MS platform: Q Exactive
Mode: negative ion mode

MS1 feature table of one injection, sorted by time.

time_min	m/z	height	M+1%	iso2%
4.62	432.057	3.9e4	-	-
4.62	434.113	3.8e4	-	-
4.65	408.097	1.8e5	-	-
4.65	130.051	1.6e5	-	-
4.65	841.158	1.4e5	-	-
4.65	192.049	1.3e5	-	-
4.65	376.071	1.1e5	23	-
4.65	171.103	8.1e4	-	-
4.65	652.106	6.3e4	-	-
4.65	243.180	4.4e4	-	-
4.65	74.033	4.0e4	-	-
4.67	436.092	7.9e4	-	-
4.67	88.041	5.6e4	-	-
4.70	98.025	2.0e5	-	-
4.70	345.064	1.9e5	-	-
4.70	368.057	1.3e5	-	-
4.70	87.045	7.4e4	-	-
4.70	288.976	5.8e4	-	-
4.70	325.005	5.5e4	-	-
4.70	382.036	5.2e4	-	-
4.70	268.047	4.2e4	-	-
4.70	316.069	3.9e4	-	-
4.72	185.155	4.4e4	-	-
4.72	85.005	3.8e4	-	-
4.75	151.052	4.1e4	-	-
4.77	105.020	3.4e5	-	-
4.77	709.075	1.2e5	-	-
4.77	124.041	4.2e4	-	-
4.79	469.119	5.2e4	-	-
4.79	481.102	7.5e4	-	-
4.79	101.036	7.4e4	-	-
4.79	840.161	7.0e4	-	-
4.79	428.069	5.7e4	-	-
4.79	293.998	5.5e4	-	-
4.79	220.179	5.0e4	-	-
4.79	76.012	4.5e4	-	-
4.79	129.016	4.2e4	-	-
4.79	402.062	4.0e4	-	-
4.82	653.103	1.9e5	30	11
4.82	305.070	1.1e5	-	-
